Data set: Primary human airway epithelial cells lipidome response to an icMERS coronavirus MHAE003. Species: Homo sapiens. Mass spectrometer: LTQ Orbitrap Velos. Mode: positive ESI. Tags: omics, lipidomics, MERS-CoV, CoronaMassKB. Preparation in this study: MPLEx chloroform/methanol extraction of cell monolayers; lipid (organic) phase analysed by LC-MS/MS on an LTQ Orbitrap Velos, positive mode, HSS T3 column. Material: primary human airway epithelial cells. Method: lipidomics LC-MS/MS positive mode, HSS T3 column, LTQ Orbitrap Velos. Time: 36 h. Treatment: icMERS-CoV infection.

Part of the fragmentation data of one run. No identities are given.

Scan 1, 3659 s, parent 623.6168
mz 264.2682, h 71
mz 265.2689, h 45
mz 282.2788, h 93
mz 283.2823, h 40
mz 300.2884, h 100
mz 301.2928, h 70
mz 340.3570, h 22
mz 511.2577, h 64
mz 567.3240, h 36
mz 605.5895, h 29

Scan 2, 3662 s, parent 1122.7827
mz 283.6940, h 31
mz 363.4231, h 46
mz 520.3088, h 40
mz 688.9152, h 30
mz 768.6715, h 53
mz 780.1243, h 31
mz 953.0983, h 99
mz 961.2446, h 57
mz 1001.0364, h 43
mz 1105.1517, h 100

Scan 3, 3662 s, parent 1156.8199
mz 591.4357, h 17
mz 653.4621, h 16
mz 661.0065, h 18
mz 669.9080, h 21
mz 670.9685, h 37
mz 714.7905, h 13
mz 875.1290, h 13
mz 995.0457, h 100
mz 1055.3107, h 13
mz 1075.5902, h 27

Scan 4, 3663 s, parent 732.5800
mz 184.1508, h 36
mz 184.8296, h 6
mz 366.4444, h 57
mz 394.4862, h 19
mz 439.4232, h 2
mz 591.8549, h 3
mz 712.8831, h 3
mz 713.8413, h 100
mz 714.8510, h 59
mz 715.8251, h 1

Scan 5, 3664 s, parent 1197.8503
mz 663.7328, h 41
mz 808.7200, h 100
mz 863.3994, h 46
mz 952.1086, h 49
mz 977.1635, h 55
mz 992.9362, h 43
mz 1043.0439, h 38
mz 1089.6329, h 62
mz 1136.5540, h 89
mz 1139.8021, h 72

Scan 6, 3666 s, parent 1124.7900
mz 522.5980, h 100
mz 537.6979, h 58
mz 564.5238, h 45
mz 744.9585, h 45
mz 997.6121, h 48
mz 1089.0092, h 32
mz 1095.1241, h 41
mz 1107.4286, h 80
mz 1108.4111, h 38
mz 1109.2075, h 32

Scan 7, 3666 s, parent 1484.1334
mz 391.4812, h 6
mz 589.8620, h 8
mz 613.8051, h 18
mz 729.8597, h 5
mz 730.8568, h 60
mz 753.9880, h 9
mz 754.8641, h 100
mz 976.6727, h 5
mz 977.3365, h 8
mz 981.1573, h 22

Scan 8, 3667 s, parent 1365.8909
mz 468.8175, h 83
mz 677.0244, h 53
mz 768.7576, h 55
mz 1107.9099, h 77
mz 1201.7584, h 65
mz 1265.3232, h 78
mz 1287.2476, h 100
mz 1301.0753, h 57
mz 1307.3464, h 83
mz 1348.6500, h 88

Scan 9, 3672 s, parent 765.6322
mz 316.3369, h 12
mz 369.7065, h 2
mz 406.3887, h 4
mz 438.5145, h 2
mz 481.5491, h 100
mz 482.5184, h 2
mz 568.6527, h 43
mz 690.8136, h 78
mz 691.4812, h 3
mz 733.8827, h 4

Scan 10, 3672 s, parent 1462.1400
mz 364.3933, h 10
mz 589.9114, h 9
mz 590.8981, h 15
mz 591.8903, h 7
mz 730.8048, h 57
mz 731.8672, h 100
mz 732.8362, h 52
mz 981.4062, h 8
mz 982.1946, h 15
mz 983.2351, h 21

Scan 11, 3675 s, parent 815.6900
mz 184.1186, h 100
mz 185.1301, h 23
mz 186.0920, h 6
mz 630.8057, h 2
mz 738.8883, h 1
mz 797.0475, h 2
mz 797.9022, h 22
mz 798.8820, h 1

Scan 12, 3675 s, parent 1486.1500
mz 390.3782, h 24
mz 392.4570, h 24
mz 589.7670, h 12
mz 615.7638, h 16
mz 730.7767, h 68
mz 731.8601, h 7
mz 755.9242, h 18
mz 756.7970, h 100
mz 979.1293, h 21
mz 1007.2100, h 18

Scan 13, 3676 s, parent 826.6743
mz 184.0856, h 50
mz 185.1686, h 8
mz 186.1392, h 3
mz 683.8997, h 5
mz 684.8726, h 24
mz 685.8396, h 100
mz 767.8300, h 19
mz 768.8237, h 3
mz 808.9158, h 17
mz 809.9011, h 4

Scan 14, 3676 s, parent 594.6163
mz 576.8386, h 100
mz 577.8809, h 9

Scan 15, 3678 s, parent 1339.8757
mz 415.1830, h 69
mz 608.3531, h 81
mz 639.9933, h 89
mz 654.3528, h 67
mz 772.9614, h 77
mz 957.3379, h 65
mz 1056.2125, h 70
mz 1098.2457, h 70
mz 1197.0048, h 100
mz 1306.5110, h 67

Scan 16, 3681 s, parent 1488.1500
mz 390.3943, h 21
mz 392.4490, h 25
mz 616.8253, h 24
mz 730.8792, h 42
mz 731.8082, h 53
mz 732.8083, h 43
mz 756.8012, h 69
mz 757.8430, h 100
mz 758.8430, h 66
mz 1009.2865, h 34

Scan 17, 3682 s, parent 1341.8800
mz 372.6937, h 50
mz 568.7916, h 65
mz 723.6107, h 69
mz 774.0073, h 100
mz 775.1980, h 56
mz 973.7565, h 64
mz 1005.6635, h 49
mz 1200.2621, h 53
mz 1214.1127, h 52
mz 1324.2802, h 55

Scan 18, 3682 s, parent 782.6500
mz 391.4337, h 5
mz 392.4142, h 6
mz 393.4328, h 4
mz 590.7546, h 5
mz 602.7901, h 100
mz 604.7860, h 15
mz 620.7901, h 32
mz 641.7804, h 14
mz 723.7188, h 5
mz 764.8687, h 4

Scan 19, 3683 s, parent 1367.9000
mz 672.7037, h 48
mz 773.0924, h 87
mz 774.2493, h 63
mz 774.9417, h 64
mz 799.7729, h 100
mz 1131.6104, h 81
mz 1266.6597, h 42
mz 1267.3295, h 58
mz 1280.1677, h 73
mz 1350.3844, h 75

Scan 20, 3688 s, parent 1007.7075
mz 421.4821, h 29
mz 480.5162, h 33
mz 624.9183, h 33
mz 638.1182, h 54
mz 639.0377, h 51
mz 850.0498, h 32
mz 949.8643, h 57
mz 976.1000, h 100
mz 989.3162, h 36
mz 990.0393, h 99

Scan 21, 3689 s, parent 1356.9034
mz 746.8773, h 36
mz 747.6929, h 37
mz 761.7916, h 74
mz 790.1536, h 56
mz 791.0486, h 100
mz 867.2810, h 33
mz 909.1763, h 35
mz 1066.0421, h 64
mz 1067.1904, h 46
mz 1216.4779, h 50

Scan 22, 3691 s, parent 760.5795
mz 184.1524, h 100
mz 184.7865, h 14
mz 365.4410, h 2
mz 496.6047, h 2
mz 504.5215, h 2
mz 575.7671, h 1
mz 618.9506, h 4
mz 619.8308, h 15
mz 741.8693, h 2
mz 742.8475, h 3

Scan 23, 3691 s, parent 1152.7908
mz 380.0264, h 20
mz 570.8547, h 15
mz 630.9020, h 15
mz 649.2319, h 29
mz 666.9854, h 100
mz 938.4872, h 20
mz 991.2504, h 31
mz 1109.9653, h 41
mz 1121.3123, h 21
mz 1135.2993, h 26

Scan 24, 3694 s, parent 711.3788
mz 337.4066, h 100
mz 340.0962, h 27
mz 577.7828, h 9
mz 587.9406, h 5
mz 590.8735, h 5
mz 612.8040, h 7
mz 665.7456, h 7
mz 692.8745, h 19
mz 693.8667, h 28
mz 694.5289, h 61

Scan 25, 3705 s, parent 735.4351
mz 184.1493, h 84
mz 322.1783, h 46
mz 592.7994, h 17
mz 593.7732, h 100
mz 594.8368, h 22
mz 637.8723, h 22
mz 689.9041, h 11
mz 716.9497, h 13
mz 717.9397, h 26
mz 718.6250, h 64

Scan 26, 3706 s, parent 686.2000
mz 149.0444, h 56
mz 221.0835, h 50
mz 225.0424, h 45
mz 341.0166, h 44
mz 343.0150, h 38
mz 355.0688, h 50
mz 357.0665, h 48
mz 359.0276, h 100
mz 360.0279, h 62
mz 361.0247, h 93

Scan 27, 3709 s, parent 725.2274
mz 364.4402, h 59
mz 390.4151, h 30
mz 425.5213, h 29
mz 577.8500, h 47
mz 666.8528, h 32
mz 669.8337, h 39
mz 681.7400, h 90
mz 682.7460, h 43
mz 706.8755, h 100
mz 707.8505, h 74

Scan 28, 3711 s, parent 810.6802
mz 146.9813, h 37
mz 184.0728, h 87
mz 207.9975, h 10
mz 252.2681, h 3
mz 264.2681, h 15
mz 603.5330, h 3
mz 605.5504, h 9
mz 626.5825, h 15
mz 627.5880, h 100
mz 751.5814, h 47

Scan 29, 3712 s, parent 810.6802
mz 184.1832, h 2
mz 627.8802, h 6
mz 630.9224, h 11
mz 648.9163, h 4
mz 669.9482, h 2
mz 751.0587, h 10
mz 751.8643, h 100
mz 752.8816, h 2
mz 792.9235, h 33
mz 793.8435, h 3

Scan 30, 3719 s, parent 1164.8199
mz 235.8125, h 39
mz 504.1045, h 36
mz 523.7902, h 61
mz 677.0636, h 36
mz 764.9729, h 50
mz 1003.1534, h 89
mz 1035.2917, h 36
mz 1056.9166, h 46
mz 1075.4043, h 65
mz 1147.2607, h 100

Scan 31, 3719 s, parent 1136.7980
mz 471.5354, h 18
mz 630.8638, h 28
mz 631.8730, h 53
mz 632.9197, h 51
mz 648.8322, h 36
mz 649.9155, h 79
mz 650.8674, h 100
mz 812.7721, h 35
mz 974.1161, h 36
mz 975.0797, h 80

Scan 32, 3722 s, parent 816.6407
mz 184.2022, h 100
mz 185.1942, h 14
mz 578.7926, h 3
mz 631.7574, h 8
mz 632.8081, h 91
mz 633.7814, h 3
mz 654.8779, h 9
mz 655.9899, h 31
mz 760.0126, h 3
mz 800.0160, h 14

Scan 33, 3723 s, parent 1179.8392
mz 551.5949, h 32
mz 577.8351, h 52
mz 604.5547, h 26
mz 640.6381, h 25
mz 954.1357, h 46
mz 1057.1118, h 47
mz 1095.5802, h 24
mz 1148.6453, h 23
mz 1149.8090, h 23
mz 1163.1854, h 100

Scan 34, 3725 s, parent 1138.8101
mz 385.6859, h 36
mz 534.9129, h 59
mz 611.0112, h 68
mz 634.9978, h 35
mz 651.9354, h 49
mz 800.6265, h 37
mz 815.1425, h 37
mz 1061.3193, h 39
mz 1111.6625, h 42
mz 1121.3219, h 100

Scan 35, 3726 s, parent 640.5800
mz 95.0854, h 6
mz 109.1008, h 4
mz 264.2679, h 100
mz 266.2837, h 14
mz 283.2621, h 7
mz 284.2937, h 15
mz 292.2992, h 66
mz 296.3309, h 6
mz 352.3906, h 4
mz 622.6064, h 10

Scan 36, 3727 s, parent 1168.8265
mz 608.8364, h 34
mz 658.9326, h 19
mz 682.7699, h 25
mz 1007.1084, h 100
mz 1088.1449, h 72
mz 1088.8151, h 18
mz 1109.3704, h 18
mz 1137.3850, h 20
mz 1150.6854, h 42
mz 1152.2330, h 24

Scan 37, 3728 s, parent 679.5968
mz 184.0735, h 7
mz 440.2071, h 11
mz 441.2076, h 5
mz 510.2826, h 10
mz 511.2906, h 16
mz 565.3402, h 7
mz 566.3460, h 43
mz 567.3482, h 100
mz 622.4045, h 7
mz 623.4111, h 30

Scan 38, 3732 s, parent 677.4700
mz 565.5865, h 12
mz 621.6204, h 100
mz 622.2417, h 5
mz 658.8864, h 1
mz 659.8734, h 1

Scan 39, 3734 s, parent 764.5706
mz 184.1219, h 59
mz 185.1120, h 15
mz 465.5440, h 16
mz 467.5667, h 59
mz 491.5215, h 100
mz 575.6774, h 49
mz 579.7197, h 34
mz 745.8810, h 13
mz 746.8516, h 31
mz 747.8440, h 18

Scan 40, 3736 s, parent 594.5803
mz 558.8440, h 1
mz 576.7612, h 100
mz 577.8463, h 6

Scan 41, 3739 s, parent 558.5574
mz 236.2665, h 18
mz 247.2405, h 2
mz 264.3077, h 100
mz 264.9390, h 7
mz 292.3487, h 6
mz 432.4852, h 48
mz 433.1944, h 3
mz 540.7095, h 3
mz 541.6497, h 3

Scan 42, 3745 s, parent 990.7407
mz 387.0890, h 15
mz 404.4744, h 12
mz 430.4678, h 11
mz 649.0406, h 19
mz 653.0127, h 11
mz 928.3048, h 11
mz 931.0918, h 11
mz 933.3130, h 33
mz 956.0541, h 12
mz 973.0580, h 100

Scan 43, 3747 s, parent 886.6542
mz 246.2567, h 15
mz 701.8987, h 100
mz 745.9365, h 44
mz 799.8054, h 31
mz 825.6597, h 14
mz 826.9664, h 32
mz 828.8815, h 24
mz 868.0714, h 37
mz 869.0024, h 75
mz 869.9067, h 14

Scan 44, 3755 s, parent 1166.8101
mz 580.5333, h 100
mz 586.6948, h 33
mz 659.1294, h 34
mz 828.8998, h 52
mz 981.4218, h 35
mz 1070.8512, h 34
mz 1074.8230, h 43
mz 1079.1685, h 44
mz 1132.2495, h 35
mz 1149.3247, h 90

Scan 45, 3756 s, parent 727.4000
mz 340.1213, h 32
mz 341.2011, h 19
mz 342.2088, h 16
mz 390.4545, h 6
mz 669.8978, h 5
mz 670.8881, h 10
mz 683.6581, h 5
mz 708.7640, h 45
mz 709.6233, h 100
mz 710.6777, h 55

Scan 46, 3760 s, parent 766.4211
mz 120.9657, h 5
mz 121.1002, h 4
mz 164.0069, h 6
mz 184.0741, h 7
mz 264.2676, h 5
mz 294.3147, h 100
mz 295.3180, h 94
mz 296.3221, h 11
mz 340.3230, h 7
mz 557.4522, h 4

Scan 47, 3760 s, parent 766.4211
mz 466.5279, h 25
mz 625.8026, h 38
mz 641.7231, h 36
mz 668.5870, h 22
mz 707.7607, h 67
mz 722.8597, h 23
mz 723.8114, h 100
mz 747.9202, h 49
mz 749.0632, h 34
mz 749.9536, h 35

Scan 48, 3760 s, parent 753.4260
mz 390.4601, h 41
mz 391.4602, h 28
mz 473.5502, h 13
mz 628.8452, h 100
mz 629.8551, h 66
mz 696.8088, h 13
mz 709.7493, h 81
mz 710.8104, h 43
mz 734.8523, h 22
mz 735.8536, h 63

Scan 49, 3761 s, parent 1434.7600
mz 495.3271, h 28
mz 509.2674, h 55
mz 780.3892, h 32
mz 793.9618, h 32
mz 821.6671, h 47
mz 1069.4512, h 59
mz 1108.7432, h 92
mz 1203.3751, h 43
mz 1408.2966, h 60
mz 1417.6172, h 100

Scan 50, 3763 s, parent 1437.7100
mz 742.9852, h 68
mz 745.8792, h 61
mz 832.1144, h 62
mz 890.7339, h 56
mz 1040.2308, h 54
mz 1065.4303, h 100
mz 1084.4973, h 49
mz 1235.2456, h 61
mz 1301.4250, h 62
mz 1349.5862, h 62

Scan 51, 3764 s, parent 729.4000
mz 342.2133, h 6
mz 390.4774, h 100
mz 391.4826, h 48
mz 529.4510, h 4
mz 587.9268, h 4
mz 670.0192, h 6
mz 710.2086, h 6
mz 711.1104, h 29
mz 711.9712, h 38
mz 712.6993, h 25

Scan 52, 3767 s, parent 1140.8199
mz 538.5527, h 75
mz 554.6934, h 35
mz 582.6237, h 40
mz 802.9937, h 19
mz 861.1466, h 31
mz 943.9463, h 37
mz 1009.1199, h 35
mz 1031.0208, h 21
mz 1061.0559, h 22
mz 1123.2363, h 100

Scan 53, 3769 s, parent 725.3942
mz 221.1275, h 2
mz 235.2990, h 2
mz 340.1447, h 54
mz 340.9058, h 1
mz 352.1074, h 13
mz 705.7562, h 5
mz 706.9072, h 9
mz 707.6650, h 24
mz 708.5411, h 100
mz 709.3972, h 4

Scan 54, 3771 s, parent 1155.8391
mz 382.4587, h 19
mz 643.9715, h 16
mz 761.9838, h 27
mz 855.8505, h 30
mz 864.8157, h 16
mz 955.6917, h 16
mz 991.1642, h 15
mz 994.1254, h 28
mz 1118.2404, h 21
mz 1138.3076, h 100

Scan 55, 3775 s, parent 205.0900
mz 135.0640, h 24
mz 145.1730, h 5
mz 149.1886, h 100
mz 149.8526, h 4
mz 163.1413, h 26
mz 163.9982, h 21
mz 169.0273, h 1
mz 176.1307, h 4
mz 180.7918, h 2

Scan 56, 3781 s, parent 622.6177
mz 95.0855, h 4
mz 109.1011, h 3
mz 266.2840, h 22
mz 284.2945, h 45
mz 285.2979, h 4
mz 302.3051, h 11
mz 338.3411, h 4
mz 586.5914, h 8
mz 604.6013, h 100
mz 605.6054, h 25

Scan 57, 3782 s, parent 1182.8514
mz 679.1375, h 14
mz 696.9583, h 100
mz 810.7604, h 14
mz 818.9741, h 20
mz 841.0414, h 26
mz 858.9619, h 14
mz 1021.1521, h 54
mz 1120.2335, h 16
mz 1139.4287, h 18
mz 1165.3147, h 42

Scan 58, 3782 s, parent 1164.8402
mz 187.7897, h 6
mz 286.9567, h 7
mz 292.2983, h 26
mz 310.3101, h 28
mz 328.3174, h 13
mz 526.4474, h 6
mz 660.6562, h 20
mz 678.6734, h 100
mz 955.6428, h 7
mz 1002.7657, h 12

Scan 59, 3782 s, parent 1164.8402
mz 562.6473, h 3
mz 642.9211, h 4
mz 660.9321, h 18
mz 678.9371, h 100
mz 840.9885, h 18
mz 1001.2457, h 4
mz 1002.2671, h 9
mz 1003.1781, h 46
mz 1004.2482, h 4
mz 1147.2135, h 11

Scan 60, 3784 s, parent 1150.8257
mz 547.5208, h 46
mz 548.5665, h 100
mz 564.6151, h 41
mz 645.1631, h 33
mz 646.0466, h 64
mz 646.8685, h 84
mz 663.8715, h 76
mz 664.9768, h 42
mz 989.1322, h 48
mz 1133.2157, h 85

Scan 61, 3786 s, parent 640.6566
mz 264.2682, h 42
mz 282.2787, h 65
mz 296.3306, h 28
mz 300.2892, h 65
mz 318.2997, h 28
mz 340.3568, h 23
mz 352.3929, h 28
mz 604.5993, h 23
mz 622.6069, h 100
mz 640.6606, h 97

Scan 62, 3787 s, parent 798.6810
mz 184.1689, h 34
mz 340.2570, h 6
mz 358.1570, h 6
mz 459.6588, h 10
mz 618.9839, h 9
mz 636.9354, h 5
mz 657.8521, h 100
mz 739.9268, h 16
mz 765.8346, h 4
mz 780.9878, h 43

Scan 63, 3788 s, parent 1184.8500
mz 606.7166, h 5
mz 610.6038, h 9
mz 612.0126, h 6
mz 699.1345, h 12
mz 843.3291, h 6
mz 955.2866, h 5
mz 1023.1586, h 100
mz 1024.5020, h 9
mz 1141.0500, h 5
mz 1167.1952, h 13

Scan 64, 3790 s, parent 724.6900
mz 390.3747, h 18
mz 583.6841, h 9
mz 605.8694, h 8
mz 666.8464, h 90
mz 679.6216, h 100
mz 681.7426, h 57
mz 689.7117, h 11
mz 705.9556, h 48
mz 706.8873, h 66
mz 707.9264, h 44

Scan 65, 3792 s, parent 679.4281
mz 264.2671, h 22
mz 265.2510, h 19
mz 282.2782, h 27
mz 292.2998, h 22
mz 300.2890, h 42
mz 310.3101, h 37
mz 328.3203, h 58
mz 511.2421, h 100
mz 660.6682, h 26
mz 661.6603, h 19

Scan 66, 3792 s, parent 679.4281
mz 511.4559, h 3
mz 567.5089, h 30
mz 568.2364, h 2
mz 623.5620, h 100
mz 624.6412, h 3
mz 660.9351, h 9
mz 661.9121, h 8

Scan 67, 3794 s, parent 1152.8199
mz 548.5525, h 100
mz 549.7516, h 80
mz 550.5958, h 46
mz 641.8647, h 22
mz 667.0341, h 31
mz 887.0724, h 22
mz 1036.0162, h 15
mz 1091.4879, h 15
mz 1134.8103, h 29
mz 1135.5165, h 20

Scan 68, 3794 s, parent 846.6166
mz 95.0854, h 3
mz 109.1013, h 3
mz 125.0000, h 4
mz 156.1384, h 3
mz 184.0727, h 100
mz 185.0759, h 18
mz 186.0776, h 11
mz 187.0809, h 4
mz 661.6224, h 4
mz 688.6190, h 3

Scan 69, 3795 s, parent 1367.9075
mz 391.4589, h 40
mz 766.1134, h 50
mz 820.9291, h 55
mz 823.0524, h 50
mz 849.7703, h 34
mz 1207.3086, h 42
mz 1210.8152, h 30
mz 1308.2667, h 58
mz 1349.6084, h 100
mz 1350.4028, h 56

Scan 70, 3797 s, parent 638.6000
mz 267.2674, h 48
mz 281.2460, h 82
mz 282.2510, h 100
mz 283.2644, h 89
mz 311.2934, h 75
mz 323.3310, h 47
mz 338.3142, h 27
mz 396.3822, h 34
mz 604.6344, h 45
mz 620.6320, h 82

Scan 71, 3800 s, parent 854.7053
mz 98.9847, h 1
mz 124.9996, h 2
mz 184.0728, h 100
mz 185.0761, h 10
mz 207.9967, h 2
mz 670.6119, h 2
mz 671.6129, h 27
mz 713.6323, h 3
mz 794.5944, h 2
mz 795.6053, h 16

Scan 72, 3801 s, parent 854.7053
mz 184.1658, h 8
mz 669.8508, h 3
mz 671.9015, h 2
mz 712.8716, h 2
mz 713.9396, h 20
mz 767.8153, h 2
mz 794.8832, h 9
mz 795.8367, h 100
mz 836.9497, h 13
mz 837.9557, h 3

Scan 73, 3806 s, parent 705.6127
mz 184.1935, h 41
mz 392.4654, h 18
mz 393.4020, h 16
mz 564.8074, h 23
mz 579.6249, h 14
mz 649.6581, h 17
mz 669.8546, h 11
mz 673.9332, h 12
mz 686.9286, h 42
mz 687.9686, h 100

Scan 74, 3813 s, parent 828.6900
mz 184.0851, h 100
mz 185.0751, h 17
mz 643.7604, h 15
mz 648.8679, h 8
mz 666.9133, h 15
mz 687.8207, h 63
mz 768.9031, h 10
mz 769.8868, h 10
mz 785.7963, h 6
mz 810.8860, h 69

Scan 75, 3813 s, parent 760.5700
mz 184.1835, h 100
mz 185.1773, h 3
mz 364.4218, h 45
mz 365.4367, h 62
mz 366.4447, h 28
mz 390.4792, h 7
mz 619.8260, h 92
mz 620.8259, h 3
mz 742.0457, h 8
mz 742.8717, h 41

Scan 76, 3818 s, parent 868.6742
mz 184.1002, h 100
mz 208.0307, h 6
mz 498.7491, h 6
mz 661.8558, h 10
mz 683.8242, h 65
mz 770.8484, h 6
mz 781.8542, h 11
mz 808.9139, h 14
mz 809.8778, h 14
mz 850.8673, h 9

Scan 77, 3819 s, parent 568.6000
mz 313.1747, h 58
mz 532.8191, h 7
mz 549.8694, h 16
mz 550.8163, h 100
mz 551.7683, h 8

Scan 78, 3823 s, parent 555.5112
mz 145.1649, h 4
mz 173.1734, h 29
mz 201.2089, h 100
mz 203.2417, h 3
mz 219.2202, h 9
mz 499.6689, h 3
mz 520.7950, h 5
mz 536.7710, h 10
mz 537.7350, h 21
mz 538.7035, h 13

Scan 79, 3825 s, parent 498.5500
mz 240.2684, h 38
mz 241.2716, h 38
mz 268.2997, h 52
mz 269.3029, h 64
mz 273.2978, h 7
mz 296.3308, h 28
mz 297.3342, h 47
mz 479.5378, h 49
mz 480.5409, h 12
mz 498.5507, h 100

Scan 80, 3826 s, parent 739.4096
mz 340.1244, h 32
mz 605.7838, h 6
mz 606.7631, h 10
mz 608.9208, h 15
mz 619.8877, h 7
mz 640.8383, h 8
mz 641.8629, h 6
mz 683.7887, h 5
mz 721.0144, h 11
mz 722.3751, h 100

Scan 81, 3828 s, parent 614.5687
mz 118.1227, h 7
mz 133.0858, h 2
mz 292.3000, h 10
mz 357.0705, h 2
mz 371.3712, h 4
mz 385.3792, h 3
mz 483.5354, h 2
mz 496.5447, h 20
mz 497.5475, h 100
mz 551.5952, h 14

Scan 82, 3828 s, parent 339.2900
mz 79.1061, h 19
mz 95.1197, h 100
mz 109.1491, h 87
mz 135.1023, h 75
mz 137.1445, h 21
mz 149.1889, h 93
mz 149.8135, h 14
mz 153.1926, h 23
mz 205.2498, h 16
mz 248.1219, h 36

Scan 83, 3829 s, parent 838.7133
mz 120.9660, h 2
mz 146.9815, h 45
mz 147.9847, h 2
mz 184.0730, h 16
mz 207.9978, h 6
mz 615.6281, h 6
mz 633.6360, h 2
mz 654.6132, h 14
mz 655.6184, h 100
mz 779.6128, h 7

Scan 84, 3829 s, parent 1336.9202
mz 686.9784, h 29
mz 728.6799, h 27
mz 733.7264, h 31
mz 842.1030, h 31
mz 1108.2415, h 29
mz 1187.0056, h 34
mz 1224.4252, h 36
mz 1278.0776, h 31
mz 1302.0266, h 37
mz 1319.3851, h 100

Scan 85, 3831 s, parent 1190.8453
mz 588.7286, h 38
mz 703.9601, h 30
mz 705.2881, h 38
mz 853.1042, h 23
mz 890.9968, h 24
mz 1010.0248, h 20
mz 1028.0586, h 34
mz 1029.1522, h 78
mz 1152.6544, h 20
mz 1173.1838, h 100

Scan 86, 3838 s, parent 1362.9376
mz 503.8249, h 62
mz 760.6541, h 79
mz 1000.3346, h 24
mz 1003.0874, h 39
mz 1057.4396, h 40
mz 1127.6244, h 24
mz 1136.9215, h 68
mz 1274.4188, h 45
mz 1334.8502, h 100
mz 1345.5286, h 38

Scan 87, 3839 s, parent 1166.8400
mz 564.5195, h 47
mz 565.4625, h 16
mz 607.7307, h 19
mz 810.8755, h 30
mz 925.1505, h 16
mz 1063.1763, h 15
mz 1067.2898, h 18
mz 1109.4023, h 16
mz 1133.4220, h 19
mz 1149.2991, h 100

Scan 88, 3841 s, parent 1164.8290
mz 255.0103, h 35
mz 496.1556, h 34
mz 537.2163, h 99
mz 562.7002, h 28
mz 661.1105, h 45
mz 670.1245, h 33
mz 678.2747, h 46
mz 881.8585, h 35
mz 1003.0833, h 32
mz 1147.4333, h 100

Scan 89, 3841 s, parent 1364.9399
mz 547.8745, h 100
mz 637.0781, h 72
mz 701.9453, h 61
mz 790.7052, h 62
mz 800.7942, h 95
mz 817.6703, h 85
mz 826.7833, h 61
mz 844.9834, h 62
mz 1161.4427, h 75
mz 1224.5295, h 92

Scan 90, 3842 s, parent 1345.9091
mz 734.8593, h 62
mz 735.6974, h 41
mz 822.5956, h 48
mz 824.7146, h 40
mz 829.7009, h 48
mz 1060.0609, h 59
mz 1285.4822, h 100
mz 1288.4105, h 40
mz 1327.5900, h 82
mz 1332.4913, h 39

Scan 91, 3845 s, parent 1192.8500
mz 519.6336, h 18
mz 606.8014, h 32
mz 632.6981, h 31
mz 707.0189, h 20
mz 802.1272, h 18
mz 932.0597, h 22
mz 1077.7084, h 20
mz 1132.3364, h 17
mz 1159.0763, h 18
mz 1175.1573, h 100

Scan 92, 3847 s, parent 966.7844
mz 283.2669, h 62
mz 497.8758, h 66
mz 498.8632, h 55
mz 561.8779, h 60
mz 578.8676, h 56
mz 587.7455, h 66
mz 906.9697, h 86
mz 909.0420, h 53
mz 949.1686, h 100
mz 950.0955, h 56

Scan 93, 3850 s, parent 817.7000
mz 184.1901, h 100
mz 185.1756, h 29
mz 186.1948, h 12
mz 632.8141, h 12
mz 800.0160, h 38

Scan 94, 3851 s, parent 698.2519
mz 149.0446, h 69
mz 167.0550, h 24
mz 221.0838, h 81
mz 225.0425, h 100
mz 227.0217, h 6
mz 239.0943, h 52
mz 281.0505, h 28
mz 295.1024, h 10
mz 299.0611, h 52
mz 355.0691, h 6

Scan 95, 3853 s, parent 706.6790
mz 184.0729, h 100
mz 185.0761, h 14
mz 199.2403, h 3
mz 233.1493, h 2
mz 369.9661, h 3
mz 423.3846, h 2
mz 436.2402, h 3
mz 512.7992, h 2
mz 587.3370, h 3

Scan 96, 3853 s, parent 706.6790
mz 184.1514, h 97
mz 580.6168, h 35
mz 587.7430, h 19
mz 609.7019, h 27
mz 631.8970, h 37
mz 649.8019, h 92
mz 659.8954, h 21
mz 688.8936, h 66
mz 689.8997, h 100
mz 690.8315, h 31

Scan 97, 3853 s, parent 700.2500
mz 149.0446, h 73
mz 167.0550, h 25
mz 221.0838, h 100
mz 222.0843, h 25
mz 223.0802, h 26
mz 225.0425, h 87
mz 227.0383, h 25
mz 239.0943, h 61
mz 295.1025, h 31
mz 299.0611, h 40

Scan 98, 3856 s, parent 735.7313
mz 184.1527, h 28
mz 594.8737, h 6
mz 630.8539, h 45
mz 648.8090, h 100
mz 652.8511, h 6
mz 677.9070, h 4
mz 691.8893, h 4
mz 717.0601, h 6
mz 717.9803, h 16
mz 719.0439, h 7

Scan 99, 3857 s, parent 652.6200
mz 426.6996, h 4
mz 552.6264, h 4
mz 564.8702, h 3
mz 589.9416, h 3
mz 592.6990, h 3
mz 616.8390, h 3
mz 617.7815, h 7
mz 633.8477, h 10
mz 634.8824, h 87
mz 635.7640, h 100

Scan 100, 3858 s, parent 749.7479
mz 184.1996, h 54
mz 185.1111, h 11
mz 608.9025, h 20
mz 651.8804, h 14
mz 689.7791, h 11
mz 693.7701, h 14
mz 717.9139, h 12
mz 731.0579, h 15
mz 731.9659, h 100
mz 732.9824, h 26

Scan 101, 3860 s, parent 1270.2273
mz 445.4199, h 47
mz 684.6991, h 44
mz 709.7098, h 77
mz 711.6471, h 45
mz 864.9160, h 49
mz 1002.2408, h 57
mz 1053.8405, h 44
mz 1214.0023, h 49
mz 1245.6522, h 42
mz 1252.4659, h 100

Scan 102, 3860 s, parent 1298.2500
mz 454.7698, h 49
mz 592.7794, h 49
mz 737.7131, h 42
mz 949.9271, h 47
mz 1032.3662, h 59
mz 1067.5068, h 53
mz 1127.0237, h 37
mz 1162.3602, h 43
mz 1178.5918, h 46
mz 1280.5737, h 100

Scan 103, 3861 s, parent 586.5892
mz 265.0790, h 100
mz 266.3291, h 1
mz 341.4217, h 4
mz 460.6989, h 3
mz 541.7896, h 1
mz 567.9722, h 2
mz 568.8214, h 5
mz 569.7390, h 4

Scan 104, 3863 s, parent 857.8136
mz 184.1494, h 100
mz 575.7245, h 11
mz 672.8768, h 23
mz 696.0215, h 21
mz 716.9515, h 19
mz 798.0822, h 14
mz 798.8550, h 19
mz 800.1061, h 12
mz 839.8846, h 77
mz 840.8157, h 10

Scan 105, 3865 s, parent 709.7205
mz 604.9363, h 29
mz 622.7470, h 71
mz 633.9319, h 7
mz 651.8505, h 17
mz 653.8550, h 100
mz 664.6923, h 15
mz 674.8416, h 10
mz 691.0566, h 18
mz 691.9241, h 42
mz 692.8867, h 36

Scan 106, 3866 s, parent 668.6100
mz 311.2917, h 63
mz 324.3611, h 51
mz 366.3049, h 34
mz 369.2970, h 59
mz 524.5392, h 69
mz 538.5550, h 81
mz 549.4888, h 36
mz 552.5686, h 56
mz 650.6227, h 100
mz 650.7156, h 37

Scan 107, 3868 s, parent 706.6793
mz 184.1927, h 20
mz 579.6008, h 16
mz 580.5688, h 20
mz 601.8517, h 7
mz 630.8354, h 49
mz 648.7853, h 100
mz 658.9545, h 15
mz 661.9883, h 8
mz 688.8326, h 72
mz 689.8296, h 15

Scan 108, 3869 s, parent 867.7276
mz 184.0830, h 56
mz 496.7056, h 12
mz 497.6988, h 18
mz 683.8872, h 4
mz 684.9135, h 4
mz 726.8911, h 8
mz 806.9735, h 9
mz 807.8711, h 100
mz 808.8795, h 59
mz 849.9974, h 29

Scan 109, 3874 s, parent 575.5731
mz 225.2748, h 11
mz 267.3054, h 12
mz 295.3465, h 15
mz 323.4029, h 19
mz 337.4155, h 13
mz 379.4368, h 14
mz 393.4713, h 16
mz 435.5166, h 15
mz 519.7186, h 11
mz 557.7882, h 100

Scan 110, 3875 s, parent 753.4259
mz 340.2605, h 44
mz 378.4085, h 6
mz 380.3862, h 9
mz 641.7010, h 8
mz 693.8872, h 4
mz 697.7709, h 75
mz 709.8522, h 15
mz 710.9741, h 6
mz 734.9718, h 11
mz 736.3986, h 100

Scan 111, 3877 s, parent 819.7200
mz 184.1369, h 100
mz 185.0932, h 34
mz 186.0773, h 11
mz 634.8484, h 9
mz 759.8776, h 2
mz 801.0911, h 3
mz 802.0538, h 23
mz 802.8820, h 1

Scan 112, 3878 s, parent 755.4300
mz 340.1476, h 19
mz 341.0697, h 7
mz 342.1751, h 17
mz 391.4519, h 6
mz 482.5663, h 5
mz 695.7834, h 6
mz 698.7788, h 11
mz 736.8256, h 10
mz 737.9828, h 42
mz 738.6761, h 100

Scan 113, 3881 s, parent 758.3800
mz 184.0728, h 100
mz 339.2882, h 1
mz 364.2604, h 2
mz 367.3197, h 7
mz 395.3509, h 11
mz 758.3809, h 34

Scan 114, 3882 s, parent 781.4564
mz 106.9114, h 3
mz 146.9813, h 75
mz 184.0742, h 4
mz 203.2274, h 3
mz 292.3004, h 3
mz 392.3193, h 5
mz 634.6499, h 8
mz 635.6479, h 7
mz 656.6287, h 100
mz 657.6329, h 57

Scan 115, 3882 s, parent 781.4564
mz 390.4492, h 7
mz 656.8838, h 100
mz 657.8635, h 59
mz 683.8630, h 4
mz 721.6949, h 11
mz 722.7604, h 6
mz 737.8439, h 7
mz 738.9171, h 4
mz 762.9396, h 6
mz 763.9240, h 5

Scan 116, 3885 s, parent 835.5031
mz 146.9810, h 11
mz 184.0729, h 13
mz 264.2679, h 76
mz 265.2713, h 28
mz 280.2986, h 10
mz 292.2992, h 100
mz 293.3022, h 44
mz 652.5982, h 82
mz 748.4918, h 16
mz 776.5922, h 26

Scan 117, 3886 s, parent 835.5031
mz 652.9283, h 7
mz 654.8893, h 92
mz 655.9016, h 62
mz 656.9611, h 14
mz 657.9863, h 8
mz 672.9016, h 25
mz 673.9314, h 18
mz 748.8279, h 16
mz 776.1049, h 6
mz 776.8754, h 100

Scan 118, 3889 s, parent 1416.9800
mz 825.6992, h 64
mz 842.7499, h 51
mz 843.7264, h 68
mz 844.6823, h 80
mz 851.7241, h 100
mz 869.7562, h 85
mz 870.6187, h 82
mz 871.7356, h 51
mz 1052.7224, h 37
mz 1399.1865, h 44
